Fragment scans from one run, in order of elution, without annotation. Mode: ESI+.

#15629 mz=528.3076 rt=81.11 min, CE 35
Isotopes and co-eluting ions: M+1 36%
|| mass/charge || Height ||
|| 510.305 || 6 ||
|| 387.410 || 100 ||

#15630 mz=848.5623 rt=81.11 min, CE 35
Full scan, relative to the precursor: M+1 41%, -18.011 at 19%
|| mass/charge || Height ||
|| 830.441 || 100 ||
|| 817.596 || 21 ||
|| 812.662 || 48 ||
|| 786.436 || 12 ||
|| 712.346 || 23 ||
|| 677.724 || 4 ||
|| 672.449 || 6 ||
|| 582.424 || 8 ||
|| 577.369 || 4 ||
|| 371.096 || 4 ||

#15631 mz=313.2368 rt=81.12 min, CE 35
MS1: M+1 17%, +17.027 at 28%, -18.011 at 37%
|| mass/charge || Height ||
|| 304.035 || 7 ||
|| 295.314 || 100 ||
|| 277.266 || 5 ||
|| 211.265 || 7 ||
|| 208.142 || 5 ||

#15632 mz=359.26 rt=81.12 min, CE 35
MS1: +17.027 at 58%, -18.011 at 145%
|| mass/charge || Height ||
|| 341.385 || 100 ||
|| 295.295 || 7 ||
|| 265.158 || 10 ||
|| 251.233 || 19 ||

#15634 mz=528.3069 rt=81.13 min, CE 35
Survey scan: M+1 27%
|| mass/charge || Height ||
|| 510.231 || 4 ||
|| 387.411 || 100 ||

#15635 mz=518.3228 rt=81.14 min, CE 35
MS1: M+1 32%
|| mass/charge || Height ||
|| 501.535 || 87 ||
|| 500.399 || 100 ||
|| 184.109 || 22 ||

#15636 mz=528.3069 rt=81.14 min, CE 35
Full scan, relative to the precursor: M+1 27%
|| mass/charge || Height ||
|| 511.318 || 9 ||
|| 388.344 || 100 ||
|| 387.342 || 23 ||

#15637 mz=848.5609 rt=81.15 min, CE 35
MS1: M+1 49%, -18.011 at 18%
|| mass/charge || Height ||
|| 832.033 || 34 ||
|| 831.197 || 100 ||
|| 823.370 || 20 ||
|| 815.369 || 20 ||
|| 813.638 || 50 ||
|| 812.822 || 11 ||
|| 802.209 || 10 ||
|| 795.435 || 8 ||
|| 791.883 || 27 ||
|| 737.657 || 8 ||
|| 712.622 || 16 ||
|| 661.831 || 10 ||
|| 576.418 || 9 ||
|| 532.480 || 18 ||

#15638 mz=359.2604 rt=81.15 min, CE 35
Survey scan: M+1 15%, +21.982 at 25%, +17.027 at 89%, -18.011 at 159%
|| mass/charge || Height ||
|| 341.356 || 100 ||
|| 323.374 || 5 ||
|| 315.285 || 8 ||
|| 313.085 || 4 ||
|| 251.274 || 16 ||
|| 135.041 || 3 ||

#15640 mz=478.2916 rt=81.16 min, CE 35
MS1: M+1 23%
|| mass/charge || Height ||
|| 460.347 || 100 ||
|| 417.142 || 3 ||
|| 337.399 || 51 ||

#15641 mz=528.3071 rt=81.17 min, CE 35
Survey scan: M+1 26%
|| mass/charge || Height ||
|| 511.251 || 9 ||
|| 510.229 || 5 ||
|| 388.406 || 100 ||
|| 387.296 || 25 ||

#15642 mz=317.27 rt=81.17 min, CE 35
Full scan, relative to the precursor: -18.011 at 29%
|| mass/charge || Height ||
|| 299.235 || 100 ||
|| 285.153 || 3 ||
|| 281.280 || 23 ||
|| 271.116 || 14 ||
|| 253.154 || 4 ||
|| 217.122 || 20 ||
|| 185.073 || 4 ||
|| 106.009 || 7 ||

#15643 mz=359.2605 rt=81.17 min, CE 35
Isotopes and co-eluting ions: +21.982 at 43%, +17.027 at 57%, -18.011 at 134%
|| mass/charge || Height ||
|| 341.341 || 100 ||
|| 323.167 || 20 ||
|| 315.257 || 4 ||
|| 310.850 || 5 ||
|| 267.161 || 3 ||

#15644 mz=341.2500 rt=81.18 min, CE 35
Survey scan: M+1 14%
|| mass/charge || Height ||
|| 334.353 || 4 ||
|| 326.155 || 3 ||
|| 325.240 || 100 ||
|| 307.235 || 5 ||
|| 284.355 || 21 ||
|| 283.281 || 20 ||
|| 227.036 || 4 ||
|| 169.102 || 4 ||

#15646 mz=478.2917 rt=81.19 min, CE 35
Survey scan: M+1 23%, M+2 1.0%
|| mass/charge || Height ||
|| 460.247 || 100 ||
|| 337.283 || 46 ||

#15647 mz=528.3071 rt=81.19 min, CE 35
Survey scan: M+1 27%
|| mass/charge || Height ||
|| 511.323 || 5 ||
|| 510.339 || 4 ||
|| 388.394 || 100 ||
|| 387.301 || 38 ||

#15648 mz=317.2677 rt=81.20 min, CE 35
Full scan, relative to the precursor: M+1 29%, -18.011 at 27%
|| mass/charge || Height ||
|| 299.159 || 100 ||
|| 297.254 || 5 ||
|| 285.245 || 7 ||
|| 281.200 || 34 ||
|| 271.298 || 19 ||
|| 248.906 || 7 ||
|| 241.036 || 11 ||
|| 239.101 || 7 ||
|| 227.107 || 9 ||
|| 225.088 || 5 ||
|| 222.091 || 8 ||
|| 205.240 || 12 ||
|| 177.158 || 9 ||
|| 171.063 || 6 ||

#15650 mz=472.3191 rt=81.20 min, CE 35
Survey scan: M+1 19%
|| mass/charge || Height ||
|| 463.489 || 6 ||
|| 458.502 || 5 ||
|| 455.261 || 8 ||
|| 454.107 || 100 ||
|| 423.106 || 13 ||
|| 383.131 || 5 ||
|| 380.848 || 9 ||
|| 374.310 || 4 ||
|| 358.233 || 4 ||
|| 333.380 || 5 ||
|| 323.128 || 4 ||
|| 168.926 || 4 ||

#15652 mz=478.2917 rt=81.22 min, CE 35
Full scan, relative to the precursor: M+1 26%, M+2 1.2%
|| mass/charge || Height ||
|| 460.234 || 100 ||
|| 417.172 || 6 ||
|| 337.293 || 57 ||
|| 263.170 || 4 ||

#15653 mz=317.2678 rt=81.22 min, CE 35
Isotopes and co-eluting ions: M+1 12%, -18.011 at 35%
|| mass/charge || Height ||
|| 309.088 || 23 ||
|| 299.146 || 100 ||
|| 281.272 || 68 ||
|| 279.006 || 13 ||
|| 267.970 || 12 ||
|| 245.241 || 8 ||
|| 196.066 || 3 ||
|| 152.995 || 8 ||
|| 139.033 || 6 ||
|| 117.032 || 10 ||

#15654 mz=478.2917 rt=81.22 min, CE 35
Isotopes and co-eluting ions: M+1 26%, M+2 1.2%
|| mass/charge || Height ||
|| 461.339 || 100 ||
|| 337.374 || 8 ||
|| 307.358 || 3 ||

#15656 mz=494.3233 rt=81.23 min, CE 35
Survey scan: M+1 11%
|| mass/charge || Height ||
|| 476.448 || 100 ||
|| 395.270 || 5 ||
|| 393.996 || 20 ||
|| 353.143 || 11 ||
|| 184.100 || 73 ||

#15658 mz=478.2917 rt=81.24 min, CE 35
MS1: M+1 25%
|| mass/charge || Height ||
|| 461.254 || 100 ||
|| 460.262 || 19 ||
|| 418.280 || 3 ||
|| 338.393 || 59 ||
|| 337.417 || 17 ||

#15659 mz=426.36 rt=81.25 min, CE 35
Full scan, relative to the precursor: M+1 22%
|| mass/charge || Height ||
|| 409.133 || 15 ||
|| 408.166 || 16 ||
|| 367.288 || 84 ||
|| 331.186 || 14 ||
|| 311.207 || 27 ||
|| 297.304 || 52 ||
|| 282.880 || 69 ||
|| 269.229 || 59 ||
|| 265.123 || 100 ||
|| 256.184 || 14 ||
|| 255.170 || 42 ||
|| 199.153 || 17 ||
|| 177.007 || 43 ||
|| 162.982 || 24 ||

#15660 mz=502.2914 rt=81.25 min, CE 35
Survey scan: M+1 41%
|| mass/charge || Height ||
|| 484.216 || 100 ||
|| 467.198 || 3 ||
|| 361.411 || 30 ||
|| 287.350 || 6 ||

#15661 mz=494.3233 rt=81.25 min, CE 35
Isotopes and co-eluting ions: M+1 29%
|| mass/charge || Height ||
|| 477.469 || 4 ||
|| 476.422 || 100 ||
|| 444.918 || 3 ||
|| 423.223 || 5 ||
|| 184.112 || 87 ||

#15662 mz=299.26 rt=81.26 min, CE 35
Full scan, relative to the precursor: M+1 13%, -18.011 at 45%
|| mass/charge || Height ||
|| 281.138 || 100 ||
|| 263.243 || 10 ||
|| 245.182 || 5 ||
|| 198.933 || 4 ||
|| 197.119 || 4 ||

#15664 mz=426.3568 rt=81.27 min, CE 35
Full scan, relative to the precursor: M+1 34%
|| mass/charge || Height ||
|| 408.332 || 25 ||
|| 367.357 || 100 ||
|| 325.195 || 15 ||
|| 311.223 || 14 ||
|| 297.332 || 71 ||
|| 283.234 || 22 ||
|| 269.168 || 15 ||
|| 265.321 || 86 ||
|| 255.301 || 20 ||
|| 247.208 || 66 ||
|| 167.089 || 28 ||
|| 163.011 || 19 ||
|| 156.999 || 37 ||
|| 135.121 || 14 ||

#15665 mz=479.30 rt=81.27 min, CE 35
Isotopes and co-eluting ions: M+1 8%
|| mass/charge || Height ||
|| 461.257 || 100 ||
|| 443.409 || 3 ||
|| 421.287 || 4 ||
|| 417.967 || 4 ||
|| 337.392 || 9 ||

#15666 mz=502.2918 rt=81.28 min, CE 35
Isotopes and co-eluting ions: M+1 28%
|| mass/charge || Height ||
|| 484.251 || 100 ||
|| 441.295 || 9 ||
|| 361.394 || 54 ||

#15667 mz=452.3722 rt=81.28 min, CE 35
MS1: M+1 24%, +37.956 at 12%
|| mass/charge || Height ||
|| 442.972 || 28 ||
|| 417.021 || 29 ||
|| 407.250 || 43 ||
|| 396.657 || 53 ||
|| 381.313 || 25 ||
|| 339.389 || 100 ||
|| 337.298 || 23 ||
|| 309.072 || 31 ||
|| 267.259 || 24 ||
|| 255.319 || 36 ||
|| 231.264 || 31 ||
|| 194.910 || 33 ||
|| 189.042 || 25 ||
|| 157.037 || 47 ||

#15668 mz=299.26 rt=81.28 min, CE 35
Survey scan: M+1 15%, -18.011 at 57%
|| mass/charge || Height ||
|| 281.093 || 100 ||
|| 263.271 || 21 ||
|| 225.114 || 3 ||
|| 210.990 || 4 ||

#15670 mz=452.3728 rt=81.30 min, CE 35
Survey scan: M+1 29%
|| mass/charge || Height ||
|| 443.544 || 11 ||
|| 339.371 || 29 ||
|| 297.121 || 23 ||
|| 281.126 || 12 ||
|| 273.169 || 100 ||
|| 269.230 || 18 ||
|| 241.100 || 12 ||
|| 221.163 || 18 ||
|| 212.935 || 13 ||
|| 203.196 || 18 ||
|| 197.249 || 13 ||
|| 165.136 || 41 ||
|| 149.057 || 12 ||
|| 137.048 || 11 ||

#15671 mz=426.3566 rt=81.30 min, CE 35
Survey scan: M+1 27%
|| mass/charge || Height ||
|| 408.125 || 90 ||
|| 367.250 || 100 ||
|| 339.758 || 18 ||
|| 311.311 || 34 ||
|| 283.077 || 32 ||
|| 269.218 || 44 ||
|| 265.311 || 90 ||
|| 255.214 || 56 ||
|| 247.236 || 56 ||
|| 184.056 || 21 ||
|| 163.120 || 24 ||
|| 157.057 || 19 ||
|| 153.149 || 19 ||
|| 138.945 || 18 ||

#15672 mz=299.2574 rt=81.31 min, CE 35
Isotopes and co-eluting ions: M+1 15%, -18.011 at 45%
|| mass/charge || Height ||
|| 281.203 || 100 ||
|| 263.180 || 11 ||

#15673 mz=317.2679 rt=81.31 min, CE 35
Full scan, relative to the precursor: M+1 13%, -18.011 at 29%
|| mass/charge || Height ||
|| 309.357 || 14 ||
|| 301.053 || 19 ||
|| 300.327 || 100 ||
|| 289.934 || 70 ||
|| 281.916 || 79 ||
|| 262.297 || 21 ||
|| 258.280 || 8 ||
|| 242.852 || 5 ||
|| 235.232 || 20 ||
|| 211.252 || 24 ||
|| 187.141 || 25 ||
|| 185.193 || 13 ||
|| 155.023 || 8 ||
|| 112.857 || 67 ||

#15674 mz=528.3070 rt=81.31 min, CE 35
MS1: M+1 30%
|| mass/charge || Height ||
|| 512.348 || 15 ||
|| 511.252 || 10 ||
|| 479.445 || 4 ||
|| 389.437 || 100 ||
|| 388.336 || 68 ||
|| 387.427 || 39 ||

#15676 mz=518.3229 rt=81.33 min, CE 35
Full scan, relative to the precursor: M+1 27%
|| mass/charge || Height ||
|| 500.441 || 100 ||
|| 184.102 || 13 ||

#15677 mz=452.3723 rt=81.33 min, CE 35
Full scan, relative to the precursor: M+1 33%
|| mass/charge || Height ||
|| 393.211 || 41 ||
|| 339.419 || 28 ||
|| 334.832 || 30 ||
|| 309.309 || 40 ||
|| 291.230 || 69 ||
|| 273.311 || 100 ||
|| 241.153 || 32 ||
|| 230.873 || 34 ||
|| 188.968 || 28 ||
|| 181.132 || 37 ||
|| 175.167 || 26 ||
|| 167.101 || 23 ||
|| 161.161 || 24 ||
|| 149.132 || 54 ||

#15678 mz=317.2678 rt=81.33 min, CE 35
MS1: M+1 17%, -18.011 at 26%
|| mass/charge || Height ||
|| 300.967 || 85 ||
|| 300.323 || 100 ||
|| 290.234 || 17 ||
|| 281.750 || 31 ||
|| 212.823 || 17 ||
|| 191.030 || 9 ||
|| 136.887 || 30 ||

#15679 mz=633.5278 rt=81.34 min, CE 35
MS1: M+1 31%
|| mass/charge || Height ||
|| 615.285 || 100 ||
|| 613.397 || 8 ||
|| 597.260 || 3 ||
|| 587.311 || 14 ||
|| 559.152 || 25 ||
|| 553.220 || 16 ||
|| 542.348 || 9 ||
|| 534.275 || 23 ||
|| 526.462 || 6 ||
|| 451.798 || 28 ||
|| 447.342 || 18 ||
|| 444.261 || 9 ||
|| 413.377 || 16 ||
|| 371.052 || 4 ||

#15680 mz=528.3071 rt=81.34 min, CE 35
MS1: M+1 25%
|| mass/charge || Height ||
|| 512.535 || 8 ||
|| 511.324 || 9 ||
|| 389.359 || 100 ||
|| 388.414 || 98 ||
|| 387.402 || 30 ||

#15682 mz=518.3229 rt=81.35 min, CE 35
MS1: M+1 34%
|| mass/charge || Height ||
|| 500.444 || 100 ||
|| 184.075 || 17 ||

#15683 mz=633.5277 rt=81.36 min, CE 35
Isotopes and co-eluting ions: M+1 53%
|| mass/charge || Height ||
|| 548.899 || 23 ||
|| 484.096 || 100 ||
|| 480.387 || 81 ||
|| 316.118 || 93 ||

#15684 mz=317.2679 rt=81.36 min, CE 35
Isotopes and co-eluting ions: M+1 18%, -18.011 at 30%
|| mass/charge || Height ||
|| 301.041 || 100 ||
|| 300.111 || 99 ||
|| 274.878 || 13 ||
|| 272.160 || 10 ||
|| 268.954 || 38 ||
|| 247.168 || 39 ||
|| 225.959 || 20 ||
|| 222.173 || 13 ||
|| 198.979 || 16 ||
|| 189.876 || 9 ||
|| 189.043 || 7 ||
|| 137.166 || 45 ||
|| 118.932 || 23 ||
|| 108.907 || 9 ||

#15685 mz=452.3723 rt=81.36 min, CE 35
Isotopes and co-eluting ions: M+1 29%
|| mass/charge || Height ||
|| 393.330 || 36 ||
|| 369.439 || 28 ||
|| 273.294 || 100 ||
|| 269.274 || 50 ||
|| 221.108 || 49 ||
|| 217.257 || 30 ||
|| 204.157 || 23 ||
|| 203.201 || 37 ||
|| 195.238 || 33 ||
|| 188.994 || 60 ||
|| 180.209 || 22 ||
|| 179.197 || 25 ||
|| 175.109 || 38 ||
|| 161.087 || 27 ||

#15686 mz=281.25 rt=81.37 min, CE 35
|| mass/charge || Height ||
|| 263.238 || 100 ||
|| 245.259 || 49 ||
|| 239.114 || 4 ||
|| 225.155 || 6 ||
|| 221.234 || 4 ||
|| 197.067 || 7 ||
|| 193.138 || 5 ||
|| 185.134 || 4 ||
|| 182.989 || 5 ||
|| 179.087 || 8 ||
|| 168.915 || 8 ||
|| 154.911 || 7 ||
|| 125.060 || 6 ||
|| 97.019 || 4 ||

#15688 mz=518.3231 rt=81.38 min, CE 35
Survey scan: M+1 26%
|| mass/charge || Height ||
|| 500.428 || 100 ||
|| 184.046 || 13 ||

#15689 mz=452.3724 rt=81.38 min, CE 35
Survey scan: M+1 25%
|| mass/charge || Height ||
|| 393.409 || 33 ||
|| 291.267 || 99 ||
|| 273.330 || 100 ||
|| 255.138 || 36 ||
|| 241.035 || 38 ||
|| 177.159 || 34 ||
|| 175.189 || 31 ||
|| 165.190 || 39 ||
|| 161.122 || 37 ||
|| 156.999 || 53 ||
|| 152.952 || 36 ||
|| 151.040 || 47 ||
|| 147.052 || 35 ||
|| 133.096 || 41 ||

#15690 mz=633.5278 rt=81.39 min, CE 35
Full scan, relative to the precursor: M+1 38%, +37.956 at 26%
|| mass/charge || Height ||
|| 616.328 || 100 ||
|| 480.581 || 43 ||
|| 462.855 || 10 ||
|| 368.281 || 14 ||
|| 299.041 || 37 ||

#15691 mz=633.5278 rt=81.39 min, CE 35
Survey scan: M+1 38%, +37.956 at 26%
|| mass/charge || Height ||
|| 617.455 || 46 ||
|| 616.775 || 55 ||
|| 614.947 || 12 ||
|| 591.288 || 30 ||
|| 584.841 || 31 ||
|| 584.045 || 35 ||
|| 579.895 || 9 ||
|| 525.424 || 100 ||
|| 369.197 || 59 ||
|| 317.306 || 38 ||
|| 299.264 || 38 ||
|| 264.202 || 45 ||

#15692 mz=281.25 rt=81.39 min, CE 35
|| mass/charge || Height ||
|| 263.201 || 100 ||
|| 245.193 || 38 ||
|| 238.987 || 5 ||
|| 225.151 || 6 ||
|| 211.063 || 9 ||
|| 203.169 || 4 ||
|| 196.975 || 8 ||
|| 193.104 || 6 ||
|| 185.055 || 9 ||
|| 183.069 || 8 ||
|| 175.172 || 8 ||
|| 170.890 || 6 ||
|| 164.967 || 7 ||
|| 163.111 || 5 ||

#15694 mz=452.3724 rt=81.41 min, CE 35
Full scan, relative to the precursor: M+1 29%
|| mass/charge || Height ||
|| 309.119 || 53 ||
|| 291.256 || 55 ||
|| 273.287 || 100 ||
|| 268.986 || 28 ||
|| 255.215 || 56 ||
|| 241.300 || 26 ||
|| 221.207 || 24 ||
|| 217.138 || 53 ||
|| 203.232 || 28 ||
|| 189.089 || 38 ||
|| 177.101 || 44 ||
|| 175.119 || 53 ||
|| 161.188 || 33 ||
|| 144.029 || 32 ||

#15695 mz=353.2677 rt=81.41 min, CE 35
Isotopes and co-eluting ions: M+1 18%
|| mass/charge || Height ||
|| 335.297 || 73 ||
|| 317.359 || 3 ||
|| 279.214 || 4 ||
|| 263.281 || 12 ||
|| 261.233 || 100 ||
|| 243.173 || 28 ||
|| 163.096 || 6 ||

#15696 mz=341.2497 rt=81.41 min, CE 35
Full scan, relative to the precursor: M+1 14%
|| mass/charge || Height ||
|| 323.233 || 100 ||
|| 295.033 || 3 ||
|| 247.226 || 5 ||

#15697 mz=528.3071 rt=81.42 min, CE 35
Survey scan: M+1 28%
|| mass/charge || Height ||
|| 512.337 || 11 ||
|| 511.399 || 9 ||
|| 507.742 || 3 ||
|| 389.409 || 100 ||
|| 388.190 || 87 ||

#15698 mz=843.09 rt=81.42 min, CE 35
|| mass/charge || Height ||
|| 825.843 || 15 ||
|| 824.320 || 100 ||
|| 798.159 || 32 ||
|| 797.391 || 25 ||
|| 793.557 || 22 ||
|| 426.478 || 10 ||
|| 411.471 || 22 ||
|| 277.338 || 58 ||

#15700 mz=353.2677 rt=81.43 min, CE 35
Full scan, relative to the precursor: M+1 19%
|| mass/charge || Height ||
|| 335.331 || 100 ||
|| 317.328 || 7 ||
|| 263.307 || 16 ||
|| 261.324 || 85 ||
|| 243.126 || 54 ||
|| 233.231 || 6 ||
|| 218.812 || 3 ||
|| 201.253 || 7 ||
|| 194.917 || 3 ||

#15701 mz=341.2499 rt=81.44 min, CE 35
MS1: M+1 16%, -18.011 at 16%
|| mass/charge || Height ||
|| 323.242 || 100 ||
|| 299.113 || 7 ||

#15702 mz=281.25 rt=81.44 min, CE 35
|| mass/charge || Height ||
|| 263.306 || 100 ||
|| 245.244 || 45 ||
|| 239.206 || 7 ||
|| 225.008 || 4 ||
|| 221.225 || 4 ||
|| 211.074 || 4 ||
|| 193.183 || 3 ||
|| 175.204 || 4 ||
|| 150.962 || 7 ||
|| 138.865 || 6 ||

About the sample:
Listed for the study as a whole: food metagenome, blank sample
Instrument: LTQ-FT (Thermo Fisher Scientific)
This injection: organism: food metagenome; food: Pork hum
Project: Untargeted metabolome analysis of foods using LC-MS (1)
